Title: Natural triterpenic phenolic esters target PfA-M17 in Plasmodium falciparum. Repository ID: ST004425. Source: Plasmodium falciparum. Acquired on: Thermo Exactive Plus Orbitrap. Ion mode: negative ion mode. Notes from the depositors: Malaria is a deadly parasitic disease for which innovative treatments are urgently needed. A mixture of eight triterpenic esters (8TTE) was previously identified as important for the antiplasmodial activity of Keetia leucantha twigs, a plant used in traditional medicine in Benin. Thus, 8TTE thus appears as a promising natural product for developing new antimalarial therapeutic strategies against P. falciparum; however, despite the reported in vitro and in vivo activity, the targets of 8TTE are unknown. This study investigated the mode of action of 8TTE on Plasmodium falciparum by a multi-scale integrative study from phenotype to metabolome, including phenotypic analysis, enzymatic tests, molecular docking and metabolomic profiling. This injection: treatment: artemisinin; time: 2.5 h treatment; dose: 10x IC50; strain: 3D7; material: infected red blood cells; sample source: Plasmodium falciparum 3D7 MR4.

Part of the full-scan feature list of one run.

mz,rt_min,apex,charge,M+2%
537.388,18.55,3.8e5,-,-
266.175,18.57,3.4e6,1,-
409.342,18.58,6.4e5,1,-
559.394,18.59,3.7e5,-,-
294.206,18.60,1.2e6,1,-
362.217,18.60,1.2e6,1,-
338.173,18.60,4.6e5,-,-
267.170,18.60,3.8e5,-,-
284.149,18.61,2.7e6,1,-
369.310,18.61,1.8e6,1,-
529.347,18.61,1.6e6,1,-
269.186,18.61,1.4e6,1,-
352.188,18.61,5.9e5,-,-
292.154,18.61,5.4e5,-,-
526.336,18.61,4.8e5,-,-
512.321,18.61,4.6e5,-,-
522.352,18.61,4.4e5,-,-
596.461,18.61,4.1e5,-,-
329.243,18.62,3.9e6,1,-
330.191,18.62,3.8e6,1,-
312.216,18.62,3.4e6,1,-
299.196,18.62,8.8e5,1,-
269.222,18.62,4.9e5,-,-
389.243,18.62,3.8e5,-,-
497.430,18.63,1.5e6,1,-
267.159,18.63,1.3e6,1,-
264.159,18.63,9.3e5,-,-
327.264,18.63,7.8e5,-,-
455.347,18.63,5.7e5,-,-
354.300,18.63,3.9e5,-,-
456.295,18.64,1.5e6,1,-
305.186,18.64,8.6e5,-,-
340.248,18.64,3.7e5,-,-
328.175,18.65,1.7e6,1,-
291.170,18.65,1.3e6,-,-
390.284,18.65,1.2e6,1,-
413.300,18.65,1.1e6,1,-
338.269,18.65,7.3e5,-,-
497.394,18.65,7.1e5,1,-
331.222,18.65,6.2e5,-,-
251.175,18.65,5.7e5,-,-
279.159,18.65,5.2e5,-,-
250.144,18.65,4.1e5,-,-
531.435,18.65,4.2e6,1,5
328.284,18.65,3.9e6,1,-
294.217,18.65,1.3e6,1,-
382.306,18.65,9.3e5,-,-
589.477,18.65,9.1e5,1,-
434.310,18.65,6.6e5,-,-
406.279,18.65,3.9e5,-,-
531.399,18.66,3.9e6,1,-
282.147,18.66,3.6e6,1,33
252.159,18.66,2.1e6,1,-
474.353,18.66,2.1e6,1,-
346.239,18.66,1.5e6,1,-
475.337,18.66,8.1e5,1,-
547.430,18.66,6.0e5,-,-
501.352,18.66,5.9e5,-,-
374.253,18.66,5.9e5,-,-
353.047,18.66,4.9e5,-,-
461.358,18.66,4.3e5,-,-
474.305,18.66,4.3e5,-,-
489.352,18.67,1.8e6,1,-
527.368,18.67,1.4e6,1,-
292.175,18.67,1.4e6,1,-
304.175,18.67,1.3e6,-,-
536.368,18.67,5.9e5,-,-
303.191,18.67,5.9e5,-,-
453.331,18.67,5.8e5,-,-
553.383,18.67,5.2e5,-,-
545.451,18.67,5.1e5,-,-
462.305,18.67,5.0e5,-,-
309.180,18.67,4.1e5,-,-
470.321,18.68,2.4e6,1,-
523.373,18.68,1.9e6,1,-
467.310,18.68,1.6e6,1,-
525.388,18.68,1.1e6,1,-
515.368,18.68,7.9e5,1,-
556.394,18.68,5.4e5,-,-
268.227,18.68,4.5e5,-,-
283.201,18.68,4.3e5,-,-
481.326,18.69,3.8e6,1,-
357.274,18.69,2.1e6,1,-
272.149,18.69,1.5e6,-,-
521.357,18.69,1.1e6,1,-
484.337,18.69,9.1e5,1,-
464.311,18.69,6.9e5,-,-
483.342,18.69,6.6e5,-,-
346.183,18.69,5.5e5,-,-
255.159,18.69,4.7e5,-,-
550.383,18.69,3.9e5,-,-
346.222,18.70,3.1e6,1,-
557.378,18.70,2.1e6,1,-
297.169,18.70,1.8e6,1,-
498.353,18.70,1.0e6,1,-
254.211,18.70,5.7e5,-,-
306.198,18.70,5.3e5,-,-
468.342,18.70,4.6e5,-,-
306.182,18.70,4.2e5,-,-
609.409,18.70,3.8e5,-,-
